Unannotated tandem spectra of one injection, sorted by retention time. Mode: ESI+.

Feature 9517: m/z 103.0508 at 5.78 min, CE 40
60.0811 ... 46, 61.0847 ... 50, 62.0243 ... 440, 71.0295 ... 999, 80.0352 ... 87, 82.0141 ... 337, 83.0150 ... 46, 100.0244 ... 358, 101.0253 ... 57, 103.0542 ... 44

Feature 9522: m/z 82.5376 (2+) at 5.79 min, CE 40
55.0548 ... 158, 62.0243 ... 470, 62.5250 ... 82, 63.0230 ... 54, 71.0295 ... 999, 71.5302 ... 187, 72.0282 ... 142, 80.0348 ... 35, 100.0245 ... 128

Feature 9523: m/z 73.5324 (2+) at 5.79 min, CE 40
55.0547 ... 48, 62.0243 ... 428, 62.5250 ... 66, 63.0231 ... 38, 71.0296 ... 999, 71.5303 ... 165, 72.0283 ... 120, 80.0349 ... 40, 82.0142 ... 174, 100.0245 ... 146

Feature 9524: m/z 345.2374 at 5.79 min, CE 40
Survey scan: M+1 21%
84.0863 ... 30, 96.0861 ... 25, 107.0796 ... 72, 108.0852 ... 26, 109.0760 ... 56, 112.0806 ... 71, 135.0734 ... 26, 192.1541 ... 239, 193.1573 ... 31, 345.2378 ... 999

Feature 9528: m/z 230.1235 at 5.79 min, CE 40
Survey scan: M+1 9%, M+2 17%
68.9827 ... 532, 86.9930 ... 999, 105.0034 ... 584, 110.0089 ... 251, 128.0193 ... 581, 129.0401 ... 139, 147.0498 ... 932, 164.9901 ... 136, 165.0610 ... 186, 170.0664 ... 240

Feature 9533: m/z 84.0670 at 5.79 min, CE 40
53.0027 ... 55, 55.0546 ... 22, 56.0500 ... 33, 56.0580 ... 47, 63.0230 ... 402, 71.0290 ... 21, 72.0283 ... 999, 81.0334 ... 42

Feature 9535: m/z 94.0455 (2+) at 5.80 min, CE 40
62.0243 ... 658, 62.5250 ... 112, 63.0230 ... 84, 71.0296 ... 999, 71.5302 ... 183, 72.0282 ... 155, 80.0348 ... 25, 82.0141 ... 124, 82.5373 ... 32, 100.0245 ... 93

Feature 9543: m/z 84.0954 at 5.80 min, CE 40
53.0025 ... 47, 56.0498 ... 32, 56.0579 ... 59, 63.0231 ... 473, 72.0283 ... 999, 81.0330 ... 42

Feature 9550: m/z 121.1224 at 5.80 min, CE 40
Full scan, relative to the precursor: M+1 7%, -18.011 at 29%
65.0391 ... 651, 79.0550 ... 430, 91.0551 ... 602, 93.0703 ... 999, 95.0500 ... 365, 104.0582 ... 665, 107.0729 ... 752

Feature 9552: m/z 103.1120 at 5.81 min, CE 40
60.0813 ... 52, 61.0846 ... 60, 62.0243 ... 405, 71.0296 ... 999, 80.0349 ... 70, 82.0143 ... 344, 83.0153 ... 36, 100.0246 ... 392, 101.0258 ... 42

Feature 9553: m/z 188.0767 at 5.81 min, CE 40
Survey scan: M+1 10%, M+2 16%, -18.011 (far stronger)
68.9826 ... 547, 86.9930 ... 999, 105.0034 ... 756, 123.0140 ... 47, 128.0193 ... 121, 129.0401 ... 46, 146.0308 ... 50, 146.0603 ... 77, 147.0502 ... 395, 165.0619 ... 65

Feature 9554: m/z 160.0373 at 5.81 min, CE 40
58.9539 ... 483, 58.9983 ... 667, 76.9644 ... 999, 82.0142 ... 297, 99.9802 ... 352, 100.0241 ... 337, 117.0398 ... 434, 117.9906 ... 631, 119.0556 ... 305, 119.9879 ... 257

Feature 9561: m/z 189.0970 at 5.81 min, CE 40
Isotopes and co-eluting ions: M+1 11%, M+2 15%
68.9826 ... 496, 69.9835 ... 63, 86.9931 ... 999, 87.9940 ... 127, 105.0035 ... 903, 106.0044 ... 108, 123.0140 ... 63, 147.0500 ... 355, 148.0515 ... 63, 165.0604 ... 66

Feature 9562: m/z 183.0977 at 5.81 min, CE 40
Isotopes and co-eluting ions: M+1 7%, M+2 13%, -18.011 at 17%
58.9984 ... 382, 82.0141 ... 619, 99.0294 ... 248, 100.0245 ... 687, 105.0336 ... 999, 113.9637 ... 545, 117.0397 ... 485, 119.0555 ... 283, 119.9877 ... 321, 140.0556 ... 243

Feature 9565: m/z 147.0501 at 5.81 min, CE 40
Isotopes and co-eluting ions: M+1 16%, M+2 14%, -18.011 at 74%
67.0543 ... 602, 68.9823 ... 817, 71.0856 ... 309, 77.0088 ... 341, 86.9927 ... 993, 91.0548 ... 401, 100.0244 ... 562, 105.0035 ... 779, 105.0700 ... 351, 130.0859 ... 999

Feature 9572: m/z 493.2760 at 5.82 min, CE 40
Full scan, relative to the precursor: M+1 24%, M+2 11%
65.9602 ... 24, 70.0653 ... 32, 73.0286 ... 38, 89.0598 ... 43, 133.0853 ... 33, 185.1491 ... 25, 493.2762 ... 999

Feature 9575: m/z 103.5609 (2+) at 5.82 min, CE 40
62.0243 ... 408, 62.5248 ... 68, 63.0230 ... 64, 71.0295 ... 999, 71.5303 ... 197, 72.0282 ... 151, 80.0350 ... 90, 82.0141 ... 341, 100.0245 ... 357, 101.0254 ... 64

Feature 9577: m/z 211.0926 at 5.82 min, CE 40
68.9826 ... 524, 82.0142 ... 233, 86.9931 ... 745, 100.0242 ... 118, 105.0034 ... 376, 110.0089 ... 407, 128.0192 ... 999, 129.0202 ... 124, 147.0501 ... 522, 170.0673 ... 128

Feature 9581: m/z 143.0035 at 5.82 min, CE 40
59.9994 ... 181, 60.9510 ... 601, 60.9960 ... 324, 84.0118 ... 169, 101.0266 ... 189, 101.9776 ... 366, 102.0223 ... 162, 118.0412 ... 179, 119.9877 ... 999, 137.9981 ... 327

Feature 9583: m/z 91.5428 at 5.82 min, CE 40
59.0500 ... 152, 62.0240 ... 227, 65.0388 ... 563, 71.0292 ... 587, 73.0467 ... 659, 80.0352 ... 147, 82.0141 ... 999

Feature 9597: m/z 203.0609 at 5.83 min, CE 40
58.9986 ... 174, 60.9513 ... 267, 78.9615 ... 568, 101.9771 ... 539, 117.0394 ... 235, 119.9876 ... 999, 121.0423 ... 192, 137.9981 ... 301, 139.0181 ... 176, 157.0399 ... 189

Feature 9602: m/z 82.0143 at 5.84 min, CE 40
55.0548 ... 143, 62.0243 ... 520, 71.0295 ... 999, 80.0348 ... 32, 82.0141 ... 152

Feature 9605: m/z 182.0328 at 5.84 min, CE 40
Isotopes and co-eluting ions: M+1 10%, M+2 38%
58.9984 ... 360, 82.0142 ... 588, 99.9803 ... 572, 100.0245 ... 748, 105.0336 ... 847, 113.9638 ... 530, 117.0398 ... 448, 117.9906 ... 999, 119.0555 ... 263, 136.0009 ... 292

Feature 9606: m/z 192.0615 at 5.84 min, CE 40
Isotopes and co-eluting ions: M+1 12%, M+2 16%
68.9828 ... 259, 82.0142 ... 265, 86.9933 ... 134, 100.0250 ... 153, 110.0086 ... 400, 128.0191 ... 999, 129.0212 ... 151, 146.0297 ... 70, 147.0498 ... 57, 170.0673 ... 83

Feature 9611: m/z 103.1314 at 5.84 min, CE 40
60.0813 ... 72, 61.0845 ... 82, 62.0243 ... 426, 71.0296 ... 999, 80.0351 ... 71, 82.0142 ... 353, 83.0152 ... 35, 100.0246 ... 415, 101.0258 ... 52, 103.1316 ... 231

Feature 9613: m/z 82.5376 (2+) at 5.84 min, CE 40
55.0548 ... 184, 62.0243 ... 488, 62.5250 ... 81, 63.0230 ... 56, 71.0296 ... 999, 71.5302 ... 184, 72.0282 ... 122, 80.0348 ... 30, 82.5374 ... 26, 100.0245 ... 124

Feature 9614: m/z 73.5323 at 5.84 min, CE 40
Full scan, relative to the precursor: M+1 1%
55.0547 ... 49, 56.0502 ... 38, 62.0243 ... 396, 62.5251 ... 75, 63.0230 ... 47, 71.0296 ... 999, 71.5302 ... 202, 72.0283 ... 121

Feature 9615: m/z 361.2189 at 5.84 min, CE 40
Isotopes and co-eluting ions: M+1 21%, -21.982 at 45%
361.2188 ... 999

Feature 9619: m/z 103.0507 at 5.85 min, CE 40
60.0813 ... 70, 61.0845 ... 69, 62.0243 ... 393, 71.0296 ... 999, 80.0349 ... 73, 82.0141 ... 326, 83.0147 ... 34, 100.0247 ... 332, 101.0253 ... 35, 103.0543 ... 39

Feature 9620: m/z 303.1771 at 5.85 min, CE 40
154.9667 ... 38, 172.9774 ... 89, 190.9888 ... 92, 200.9729 ... 226, 201.9746 ... 45, 218.9833 ... 540, 219.9851 ... 108, 237.9709 ... 44, 261.0309 ... 173, 303.1769 ... 999

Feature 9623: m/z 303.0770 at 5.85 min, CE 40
154.9691 ... 63, 172.9777 ... 136, 190.9891 ... 153, 200.9729 ... 396, 201.9748 ... 70, 218.9834 ... 999, 219.9854 ... 193, 237.9720 ... 73, 261.0309 ... 273, 262.0332 ... 64

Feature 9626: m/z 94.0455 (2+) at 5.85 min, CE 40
62.0243 ... 627, 62.5250 ... 116, 63.0229 ... 82, 71.0295 ... 999, 71.5302 ... 191, 72.0282 ... 136, 80.0348 ... 24, 82.0141 ... 109, 82.5375 ... 25, 100.0245 ... 79

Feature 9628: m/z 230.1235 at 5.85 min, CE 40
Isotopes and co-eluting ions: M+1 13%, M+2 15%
68.9827 ... 598, 82.0142 ... 125, 86.9930 ... 999, 87.9937 ... 116, 105.0035 ... 523, 110.0087 ... 171, 128.0190 ... 498, 129.0402 ... 126, 147.0500 ... 899, 170.0667 ... 202

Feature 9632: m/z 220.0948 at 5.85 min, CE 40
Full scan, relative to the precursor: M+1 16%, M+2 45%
58.9540 ... 220, 76.9643 ... 999, 94.9745 ... 180, 99.9801 ... 263, 117.9905 ... 446, 136.0003 ... 163, 137.0212 ... 399, 155.0325 ... 356, 160.0373 ... 181, 198.0984 ... 241

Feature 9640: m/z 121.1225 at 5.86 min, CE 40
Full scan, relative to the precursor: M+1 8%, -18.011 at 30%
65.0389 ... 498, 79.0546 ... 407, 91.0547 ... 545, 93.0700 ... 999, 103.0539 ... 323, 104.0579 ... 318, 107.0725 ... 444

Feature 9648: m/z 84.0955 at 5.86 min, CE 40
53.0028 ... 67, 55.0547 ... 30, 56.0500 ... 34, 56.0583 ... 64, 63.0230 ... 458, 72.0283 ... 999, 81.0335 ... 46

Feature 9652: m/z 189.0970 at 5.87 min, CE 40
68.9826 ... 483, 69.9836 ... 53, 86.9931 ... 999, 87.9939 ... 118, 105.0034 ... 908, 106.0043 ... 107, 123.0140 ... 61, 147.0501 ... 367, 148.0515 ... 55, 165.0610 ... 74

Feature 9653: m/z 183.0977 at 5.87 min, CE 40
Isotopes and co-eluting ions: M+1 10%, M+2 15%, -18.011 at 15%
58.9984 ... 453, 82.0142 ... 786, 99.0293 ... 309, 100.0245 ... 965, 105.0336 ... 999, 113.9637 ... 581, 117.0397 ... 707, 119.0560 ... 323, 119.9876 ... 463, 140.0557 ... 331

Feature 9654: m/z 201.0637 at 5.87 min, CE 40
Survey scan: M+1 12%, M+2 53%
58.9539 ... 235, 58.9984 ... 174, 76.9643 ... 492, 99.0297 ... 145, 99.9801 ... 420, 117.0399 ... 222, 117.9906 ... 808, 136.0008 ... 244, 155.0483 ... 259, 156.0385 ... 999

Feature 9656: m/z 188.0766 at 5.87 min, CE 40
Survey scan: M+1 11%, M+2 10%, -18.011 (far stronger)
68.9826 ... 525, 86.9931 ... 999, 105.0034 ... 734, 110.0084 ... 50, 128.0190 ... 105, 129.0401 ... 49, 146.0305 ... 65, 146.0602 ... 89, 147.0501 ... 378, 165.0621 ... 56

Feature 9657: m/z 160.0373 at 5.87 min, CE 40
58.9539 ... 482, 58.9983 ... 666, 76.9643 ... 999, 82.0141 ... 279, 99.9800 ... 360, 100.0242 ... 302, 117.0397 ... 443, 117.9905 ... 712, 119.0559 ... 294, 119.9877 ... 237

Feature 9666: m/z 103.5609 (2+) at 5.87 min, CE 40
60.0814 ... 89, 61.0847 ... 88, 62.0243 ... 384, 71.0295 ... 999, 71.5303 ... 177, 72.0282 ... 129, 80.0349 ... 66, 82.0141 ... 300, 100.0244 ... 310, 101.0248 ... 57

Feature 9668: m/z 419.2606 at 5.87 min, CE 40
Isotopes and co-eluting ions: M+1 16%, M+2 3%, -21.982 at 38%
419.2608 ... 999

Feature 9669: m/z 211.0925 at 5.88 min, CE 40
68.9827 ... 513, 82.0142 ... 259, 86.9931 ... 712, 100.0246 ... 112, 105.0035 ... 411, 110.0088 ... 444, 128.0191 ... 999, 129.0206 ... 116, 147.0503 ... 569, 170.0645 ... 111

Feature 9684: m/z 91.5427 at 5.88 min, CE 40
65.0390 ... 713, 71.0295 ... 646, 73.0471 ... 651, 80.0355 ... 176, 82.0141 ... 999

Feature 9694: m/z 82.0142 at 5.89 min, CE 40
55.0548 ... 194, 62.0243 ... 500, 71.0296 ... 999, 80.0347 ... 39, 82.0142 ... 130

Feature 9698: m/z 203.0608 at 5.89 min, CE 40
58.9984 ... 196, 60.9511 ... 290, 78.9614 ... 557, 101.9771 ... 505, 117.0395 ... 254, 119.9876 ... 999, 137.9979 ... 302, 139.0201 ... 155, 157.0402 ... 217, 162.0335 ... 173

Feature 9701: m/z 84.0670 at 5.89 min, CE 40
53.0029 ... 89, 55.0547 ... 50, 56.0503 ... 65, 56.0582 ... 106, 57.0702 ... 38, 63.0229 ... 452, 72.0283 ... 999

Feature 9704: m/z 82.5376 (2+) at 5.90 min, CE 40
55.0548 ... 277, 62.0243 ... 436, 62.5250 ... 69, 63.0229 ... 59, 71.0295 ... 999, 71.5301 ... 193, 72.0282 ... 134, 80.0348 ... 35, 82.5375 ... 24, 100.0246 ... 128

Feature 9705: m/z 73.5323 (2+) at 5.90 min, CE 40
55.0547 ... 48, 56.0500 ... 58, 62.0243 ... 401, 62.5251 ... 60, 71.0296 ... 999, 71.5302 ... 172, 72.0279 ... 95, 80.0346 ... 43, 82.0141 ... 188, 100.0248 ... 176

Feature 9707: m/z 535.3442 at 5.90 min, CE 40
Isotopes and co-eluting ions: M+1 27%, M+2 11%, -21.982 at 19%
73.0471 ... 5, 216.8504 ... 6, 281.0501 ... 7, 299.0622 ... 12, 535.3444 ... 999

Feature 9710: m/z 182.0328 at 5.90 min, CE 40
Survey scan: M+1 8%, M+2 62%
58.9539 ... 251, 58.9984 ... 320, 82.0142 ... 485, 99.9802 ... 565, 100.0245 ... 626, 105.0337 ... 674, 113.9639 ... 368, 117.0398 ... 403, 117.9906 ... 999, 136.0009 ... 284

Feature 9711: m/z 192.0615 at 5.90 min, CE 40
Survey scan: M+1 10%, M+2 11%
68.9827 ... 272, 82.0140 ... 249, 86.9929 ... 125, 88.9903 ... 64, 100.0241 ... 134, 110.0088 ... 386, 128.0192 ... 999, 129.0205 ... 130, 147.0506 ... 65, 170.0662 ... 85

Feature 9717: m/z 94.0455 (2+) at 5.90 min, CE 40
62.0243 ... 592, 62.5250 ... 102, 63.0230 ... 76, 71.0296 ... 999, 71.5302 ... 177, 72.0283 ... 136, 80.0347 ... 28, 82.0142 ... 104, 82.5375 ... 26, 100.0246 ... 73

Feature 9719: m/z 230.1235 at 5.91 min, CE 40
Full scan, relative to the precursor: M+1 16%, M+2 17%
68.9827 ... 634, 86.9930 ... 999, 87.9935 ... 118, 105.0036 ... 670, 110.0095 ... 260, 128.0193 ... 517, 147.0502 ... 864, 148.0530 ... 155, 165.0611 ... 177, 170.0672 ... 201

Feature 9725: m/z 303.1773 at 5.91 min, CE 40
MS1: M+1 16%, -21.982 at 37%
88.0219 ... 16, 172.9781 ... 24, 190.9884 ... 34, 200.9733 ... 80, 201.9734 ... 16, 218.9831 ... 191, 219.9867 ... 36, 237.9716 ... 20, 261.0303 ... 58, 303.1773 ... 999

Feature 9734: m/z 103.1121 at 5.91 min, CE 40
60.0812 ... 133, 61.0783 ... 24, 61.0846 ... 122, 62.0244 ... 412, 71.0296 ... 999, 80.0348 ... 73, 82.0142 ... 312, 83.0152 ... 28, 100.0247 ... 348, 101.0261 ... 40

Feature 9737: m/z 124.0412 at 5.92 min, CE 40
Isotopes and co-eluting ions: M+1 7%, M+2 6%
82.0143 ... 120, 83.0153 ... 623, 84.0116 ... 689, 100.0248 ... 203, 101.0254 ... 797, 102.0219 ... 999, 106.0732 ... 177, 107.0797 ... 146, 120.0326 ... 129, 124.0398 ... 387

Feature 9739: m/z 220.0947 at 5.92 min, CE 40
58.9539 ... 237, 76.9643 ... 999, 94.9745 ... 174, 99.9794 ... 227, 117.9904 ... 573, 136.0011 ... 185, 137.0219 ... 366, 155.0321 ... 406, 160.0375 ... 200, 178.0478 ... 151

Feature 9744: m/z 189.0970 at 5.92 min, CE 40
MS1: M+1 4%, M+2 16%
68.9826 ... 543, 69.9836 ... 68, 86.9930 ... 999, 87.9938 ... 124, 105.0034 ... 791, 106.0043 ... 94, 129.0402 ... 53, 147.0498 ... 360, 148.0518 ... 66, 165.0607 ... 63

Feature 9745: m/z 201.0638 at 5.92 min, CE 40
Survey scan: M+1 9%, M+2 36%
58.9539 ... 257, 58.9984 ... 159, 76.9644 ... 549, 99.9801 ... 470, 117.0397 ... 197, 117.9906 ... 864, 136.0005 ... 273, 137.0212 ... 163, 155.0429 ... 229, 156.0384 ... 999

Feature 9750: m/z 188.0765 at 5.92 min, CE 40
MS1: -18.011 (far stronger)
68.9826 ... 550, 86.9930 ... 999, 105.0034 ... 747, 110.0085 ... 50, 128.0194 ... 115, 129.0402 ... 47, 146.0304 ... 70, 146.0603 ... 93, 147.0500 ... 383, 165.0629 ... 70

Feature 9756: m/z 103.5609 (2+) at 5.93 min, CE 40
60.0814 ... 134, 61.0846 ... 121, 62.0244 ... 319, 62.5249 ... 60, 71.0296 ... 999, 71.5303 ... 165, 72.0282 ... 120, 80.0349 ... 86, 82.0141 ... 223, 100.0245 ... 323

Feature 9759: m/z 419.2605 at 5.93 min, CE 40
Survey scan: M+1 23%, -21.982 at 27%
419.2608 ... 999

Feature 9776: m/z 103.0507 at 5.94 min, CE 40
60.0814 ... 175, 61.0846 ... 176, 62.0243 ... 390, 71.0295 ... 999, 80.0348 ... 86, 82.0142 ... 339, 83.0149 ... 36, 100.0246 ... 348, 101.0255 ... 41, 103.0541 ... 62

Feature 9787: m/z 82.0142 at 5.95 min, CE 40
55.0548 ... 315, 62.0243 ... 463, 71.0295 ... 999, 80.0347 ... 40, 82.0141 ... 121

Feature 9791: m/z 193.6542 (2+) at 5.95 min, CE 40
55.0551 ... 144, 129.0211 ... 207, 130.0174 ... 214, 135.0444 ... 422, 163.0394 ... 216, 170.0669 ... 173, 170.6380 ... 999, 171.1397 ... 391, 171.6395 ... 193, 179.6434 ... 382

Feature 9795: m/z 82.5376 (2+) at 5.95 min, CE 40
55.0548 ... 422, 62.0243 ... 373, 62.5249 ... 67, 63.0229 ... 46, 71.0295 ... 999, 71.5302 ... 190, 72.0282 ... 118, 80.0350 ... 42, 100.0245 ... 120, 101.0255 ... 22

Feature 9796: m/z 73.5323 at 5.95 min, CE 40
55.0549 ... 91, 56.0501 ... 91, 62.0244 ... 397, 62.5249 ... 49, 63.0229 ... 52, 71.0296 ... 999, 71.5303 ... 157, 72.0284 ... 134

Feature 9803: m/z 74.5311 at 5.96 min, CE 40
56.0500 ... 459, 58.0291 ... 164, 62.5253 ... 234, 63.0232 ... 388, 71.0290 ... 168, 71.5303 ... 895, 72.0282 ... 999, 72.7915 ... 104

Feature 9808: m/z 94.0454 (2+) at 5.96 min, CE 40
62.0243 ... 583, 62.5250 ... 107, 63.0230 ... 70, 71.0295 ... 999, 71.5302 ... 180, 72.0282 ... 137, 80.0348 ... 27, 82.0141 ... 102, 82.5375 ... 32, 100.0245 ... 89

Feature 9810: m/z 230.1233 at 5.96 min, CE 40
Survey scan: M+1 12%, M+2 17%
68.9826 ... 558, 82.0141 ... 127, 86.9930 ... 999, 105.0038 ... 512, 110.0083 ... 178, 128.0194 ... 488, 147.0499 ... 768, 148.0513 ... 139, 165.0588 ... 118, 170.0665 ... 158

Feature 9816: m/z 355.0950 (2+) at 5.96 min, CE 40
59.0498 ... 237, 73.0470 ... 146, 89.0601 ... 999, 91.0551 ... 217, 114.0370 ... 417, 147.1014 ... 415, 160.0425 ... 913, 205.1432 ... 162, 287.1062 ... 100, 339.2371 ... 417

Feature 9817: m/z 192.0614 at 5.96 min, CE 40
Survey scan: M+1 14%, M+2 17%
68.9827 ... 207, 82.0144 ... 242, 86.9928 ... 127, 100.0242 ... 129, 110.0088 ... 396, 119.0498 ... 73, 128.0193 ... 999, 129.0201 ... 95, 135.1171 ... 58, 170.0668 ... 91

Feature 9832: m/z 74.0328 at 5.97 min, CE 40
56.0501 ... 127, 57.0340 ... 31, 62.0244 ... 410, 62.5249 ... 90, 63.0233 ... 43, 71.0295 ... 999, 71.5300 ... 209, 72.0284 ... 175

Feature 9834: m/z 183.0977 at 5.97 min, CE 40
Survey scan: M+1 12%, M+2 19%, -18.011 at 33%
58.9984 ... 338, 82.0141 ... 506, 99.0290 ... 190, 100.0244 ... 773, 105.0336 ... 999, 113.9637 ... 706, 117.0397 ... 565, 119.0560 ... 252, 119.9878 ... 428, 140.0556 ... 226

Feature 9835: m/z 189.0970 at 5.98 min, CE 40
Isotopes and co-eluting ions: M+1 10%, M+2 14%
68.9826 ... 576, 69.9833 ... 64, 86.9930 ... 999, 87.9938 ... 120, 105.0034 ... 775, 106.0040 ... 102, 147.0500 ... 323, 148.0522 ... 55, 149.0232 ... 295, 165.0597 ... 60

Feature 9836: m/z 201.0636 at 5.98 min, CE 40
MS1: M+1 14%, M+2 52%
58.9539 ... 165, 76.9644 ... 426, 99.9803 ... 390, 117.0400 ... 144, 117.9906 ... 659, 119.0722 ... 122, 136.0008 ... 201, 137.0219 ... 132, 155.0475 ... 316, 156.0385 ... 999

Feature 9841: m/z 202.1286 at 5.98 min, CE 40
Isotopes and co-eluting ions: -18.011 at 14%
58.9983 ... 147, 78.9614 ... 139, 101.9772 ... 108, 117.0400 ... 131, 118.0646 ... 110, 119.0552 ... 87, 119.0731 ... 104, 119.9876 ... 223, 137.9981 ... 83, 156.0385 ... 999

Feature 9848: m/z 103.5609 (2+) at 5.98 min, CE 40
60.0813 ... 326, 61.0846 ... 296, 62.0242 ... 383, 71.0295 ... 999, 71.5301 ... 176, 72.0279 ... 128, 80.0357 ... 79, 82.0141 ... 316, 100.0246 ... 367, 101.0256 ... 69

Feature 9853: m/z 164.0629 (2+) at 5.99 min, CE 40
57.0705 ... 203, 69.0452 ... 209, 82.0141 ... 866, 98.0715 ... 283, 100.0245 ... 999, 117.0396 ... 440, 124.5238 ... 699, 138.0767 ... 230, 181.0343 ... 415, 204.0508 ... 282

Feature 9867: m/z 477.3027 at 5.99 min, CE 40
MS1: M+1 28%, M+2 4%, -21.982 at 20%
53.0301 ... 26, 53.0364 ... 21, 80.9475 ... 6, 86.0966 ... 6, 160.0421 ... 7, 236.0069 ... 6, 301.0122 ... 10, 303.0279 ... 6, 450.1096 ... 7, 477.3029 ... 999

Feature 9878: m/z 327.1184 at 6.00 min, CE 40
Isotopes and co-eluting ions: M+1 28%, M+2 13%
98.9846 ... 226, 163.0238 ... 302, 181.0345 ... 999, 182.0366 ... 161, 199.0447 ... 249, 237.0980 ... 174, 260.1130 ... 608, 261.1151 ... 141, 278.1231 ... 316, 304.0969 ... 106

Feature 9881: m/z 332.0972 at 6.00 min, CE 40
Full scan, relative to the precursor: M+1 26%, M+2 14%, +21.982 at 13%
147.0289 ... 135, 165.0394 ... 313, 207.0138 ... 121, 225.0256 ... 116, 235.0084 ... 999, 236.0116 ... 164, 253.0201 ... 341, 291.0708 ... 348, 292.0744 ... 87, 309.0793 ... 162

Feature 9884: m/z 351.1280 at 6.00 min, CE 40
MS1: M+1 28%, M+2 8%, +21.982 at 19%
165.0394 ... 265, 235.0079 ... 999, 236.0113 ... 179, 253.0194 ... 343, 291.0728 ... 444, 320.2411 ... 184, 322.2578 ... 614, 323.2591 ... 288, 340.2650 ... 267, 341.2709 ... 161

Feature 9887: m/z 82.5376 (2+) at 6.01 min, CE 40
53.0390 ... 30, 55.0548 ... 838, 62.0243 ... 394, 62.5250 ... 81, 63.0232 ... 55, 71.0295 ... 999, 71.5301 ... 161, 72.0282 ... 123, 80.0349 ... 28, 100.0245 ... 105

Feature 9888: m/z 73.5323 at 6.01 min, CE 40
55.0548 ... 172, 56.0502 ... 176, 62.0242 ... 401, 63.0229 ... 49, 71.0295 ... 999, 71.5303 ... 149, 72.0280 ... 70

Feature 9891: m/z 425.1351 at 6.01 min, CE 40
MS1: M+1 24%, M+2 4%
59.0495 ... 7, 213.1205 ... 7, 303.0151 ... 7, 303.0953 ... 7, 326.2063 ... 6, 344.2162 ... 16, 345.2210 ... 6, 362.2276 ... 33, 363.2318 ... 10, 425.1339 ... 999

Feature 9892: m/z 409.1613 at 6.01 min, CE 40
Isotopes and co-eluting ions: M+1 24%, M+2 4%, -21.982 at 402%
289.1036 ... 7, 409.1615 ... 999

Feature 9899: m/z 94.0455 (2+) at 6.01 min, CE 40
62.0243 ... 521, 62.5250 ... 83, 63.0230 ... 61, 71.0296 ... 999, 71.5302 ... 191, 72.0283 ... 146, 80.0348 ... 40, 82.0141 ... 82, 82.5374 ... 27, 100.0246 ... 76

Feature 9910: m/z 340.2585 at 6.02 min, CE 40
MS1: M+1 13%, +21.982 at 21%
69.0702 ... 258, 89.0600 ... 244, 96.0811 ... 633, 113.1074 ... 251, 114.0915 ... 785, 209.1647 ... 728, 227.1758 ... 270, 241.0964 ... 188, 299.1758 ... 573, 322.2501 ... 999

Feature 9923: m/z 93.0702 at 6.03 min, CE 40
53.0392 ... 31, 62.0243 ... 500, 71.0296 ... 999, 77.0392 ... 37, 80.0348 ... 31, 82.0142 ... 90, 91.0546 ... 77, 93.0704 ... 50

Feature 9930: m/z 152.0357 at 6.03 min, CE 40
69.9833 ... 385, 70.9801 ... 358, 83.0152 ... 414, 84.0116 ... 389, 101.0257 ... 371, 102.0220 ... 322, 111.0099 ... 390, 112.0061 ... 319, 129.0203 ... 999, 130.0166 ... 789

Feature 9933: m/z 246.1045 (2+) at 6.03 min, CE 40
81.0702 ... 280, 93.0702 ... 500, 121.0650 ... 999, 142.1589 ... 237, 145.0500 ... 544, 154.0549 ... 499, 179.0548 ... 251, 181.0324 ... 276, 205.0817 ... 212, 229.1242 ... 344

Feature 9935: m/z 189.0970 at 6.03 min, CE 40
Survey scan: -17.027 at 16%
68.9827 ... 532, 69.9833 ... 78, 86.9932 ... 999, 87.9942 ... 101, 105.0035 ... 784, 106.0040 ... 93, 123.0131 ... 46, 147.0500 ... 375, 148.0516 ... 57, 149.0237 ... 219

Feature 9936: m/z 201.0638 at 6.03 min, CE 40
58.9539 ... 144, 76.9643 ... 336, 99.9802 ... 312, 117.9907 ... 532, 118.0647 ... 135, 119.0725 ... 139, 136.0007 ... 143, 155.0467 ... 295, 156.0385 ... 999, 179.0547 ... 258

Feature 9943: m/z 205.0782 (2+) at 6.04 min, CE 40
93.0700 ... 717, 118.0446 ... 280, 121.0648 ... 999, 126.0417 ... 162, 145.0508 ... 243, 149.0231 ... 457, 154.0552 ... 255, 179.0553 ... 375, 197.0662 ... 160, 221.0660 ... 297

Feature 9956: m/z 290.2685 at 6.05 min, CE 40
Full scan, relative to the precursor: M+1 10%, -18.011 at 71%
56.0501 ... 68, 57.0705 ... 89, 58.0650 ... 42, 71.0859 ... 41, 74.0604 ... 65, 88.0760 ... 257, 106.0866 ... 53, 235.0086 ... 42, 242.2477 ... 309, 290.2672 ... 999

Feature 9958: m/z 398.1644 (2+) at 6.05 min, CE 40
59.0497 ... 301, 89.0601 ... 999, 105.0703 ... 235, 147.1015 ... 423, 158.0508 ... 446, 205.1446 ... 155, 218.0784 ... 345, 218.5804 ... 143, 278.1068 ... 144, 362.2276 ... 123

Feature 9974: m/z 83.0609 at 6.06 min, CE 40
53.0027 ... 66, 53.0393 ... 37, 55.0548 ... 999, 56.0582 ... 31, 62.0243 ... 215, 63.0230 ... 39, 71.0296 ... 508, 72.0283 ... 107, 80.0349 ... 24, 83.0607 ... 23

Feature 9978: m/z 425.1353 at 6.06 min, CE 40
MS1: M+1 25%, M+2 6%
85.0284 ... 9, 213.1526 ... 9, 303.0154 ... 5, 303.0922 ... 6, 326.2090 ... 5, 344.2202 ... 20, 345.2160 ... 6, 362.2270 ... 42, 363.2309 ... 6, 425.1337 ... 999

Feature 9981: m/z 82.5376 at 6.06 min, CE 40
53.0029 ... 30, 53.0392 ... 44, 55.0548 ... 999, 62.0244 ... 220, 71.0296 ... 570, 72.0282 ... 75, 80.0349 ... 25, 80.0584 ... 34

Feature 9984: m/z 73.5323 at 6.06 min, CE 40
55.0548 ... 286, 56.0499 ... 377, 62.0245 ... 395, 71.0296 ... 999, 71.5304 ... 158, 72.0283 ... 82

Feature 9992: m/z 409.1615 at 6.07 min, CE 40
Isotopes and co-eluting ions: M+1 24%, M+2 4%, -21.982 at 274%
289.1006 ... 8, 409.1615 ... 999

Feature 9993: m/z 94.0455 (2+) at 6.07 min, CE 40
62.0243 ... 535, 62.5251 ... 80, 63.0230 ... 59, 67.0548 ... 31, 71.0296 ... 999, 71.5302 ... 166, 72.0282 ... 141, 82.0142 ... 89, 82.5374 ... 33, 100.0246 ... 70

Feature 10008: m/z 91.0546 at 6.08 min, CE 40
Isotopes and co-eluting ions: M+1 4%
65.0391 ... 173, 73.0472 ... 7, 91.0545 ... 999

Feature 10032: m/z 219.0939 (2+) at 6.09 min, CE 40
91.0546 ... 170, 107.0857 ... 999, 133.0480 ... 150, 135.0803 ... 987, 152.0571 ... 359, 161.0625 ... 253, 193.0704 ... 426, 211.0812 ... 208, 219.0965 ... 377, 235.0809 ... 309

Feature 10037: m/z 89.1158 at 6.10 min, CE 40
72.0449 ... 999, 72.0812 ... 86, 77.9989 ... 38, 87.0044 ... 50, 89.1161 ... 406

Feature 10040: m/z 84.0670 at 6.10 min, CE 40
53.0029 ... 999, 53.9976 ... 333, 55.0548 ... 332, 56.0498 ... 494, 56.0581 ... 795, 57.0340 ... 409, 67.9902 ... 255, 72.0282 ... 454

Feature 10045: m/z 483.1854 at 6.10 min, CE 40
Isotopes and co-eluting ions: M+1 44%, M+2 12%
101.0086 ... 158, 119.0855 ... 694, 129.0033 ... 183, 157.0343 ... 109, 169.0345 ... 119, 171.0137 ... 124, 215.0395 ... 672, 349.1126 ... 999, 350.1149 ... 208, 483.1832 ... 225

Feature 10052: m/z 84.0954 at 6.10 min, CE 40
53.0027 ... 942, 55.0548 ... 546, 56.0501 ... 834, 56.0581 ... 999, 62.9627 ... 489, 72.0289 ... 965

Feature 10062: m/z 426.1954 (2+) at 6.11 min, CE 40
119.0858 ... 469, 135.0806 ... 214, 139.1114 ... 179, 158.0498 ... 723, 158.5513 ... 184, 185.1161 ... 172, 203.1277 ... 697, 225.0863 ... 999, 225.5878 ... 298, 292.1227 ... 418

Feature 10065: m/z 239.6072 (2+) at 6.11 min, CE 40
91.0543 ... 113, 102.1281 ... 413, 107.0857 ... 713, 135.0804 ... 999, 152.0575 ... 290, 161.0618 ... 245, 193.0710 ... 273, 211.0804 ... 134, 235.0811 ... 235, 247.0813 ... 123

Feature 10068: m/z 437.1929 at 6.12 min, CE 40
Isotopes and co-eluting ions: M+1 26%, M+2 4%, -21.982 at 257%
303.1197 ... 15, 437.1924 ... 999

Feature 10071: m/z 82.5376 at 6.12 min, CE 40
53.0027 ... 30, 53.0392 ... 39, 55.0548 ... 999, 62.0245 ... 96, 71.0296 ... 217, 72.0284 ... 38, 80.0583 ... 27

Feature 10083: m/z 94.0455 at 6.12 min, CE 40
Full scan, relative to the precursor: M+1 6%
62.0243 ... 390, 63.0230 ... 50, 67.0548 ... 47, 71.0296 ... 999, 72.0283 ... 138, 80.0348 ... 41, 82.0142 ... 68

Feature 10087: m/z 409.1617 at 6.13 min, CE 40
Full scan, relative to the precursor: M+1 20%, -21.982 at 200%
303.0486 ... 15, 409.1618 ... 999

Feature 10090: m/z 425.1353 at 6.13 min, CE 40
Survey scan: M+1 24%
85.0291 ... 140, 107.0851 ... 32, 119.0855 ... 105, 135.0795 ... 74, 158.0500 ... 111, 225.0858 ... 140, 292.1198 ... 38, 362.2281 ... 98, 380.2464 ... 33, 425.1301 ... 999

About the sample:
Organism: Homo sapiens
Instrument: Thermo Orbitrap Exploris 120
Method: positive ion mode, C18
Material: whole blood
Run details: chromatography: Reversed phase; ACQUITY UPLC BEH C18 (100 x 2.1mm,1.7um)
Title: Metabolomics characterization of blood samples from patients with maple syrup urine disease (MSUD) in comparison to healthy controls
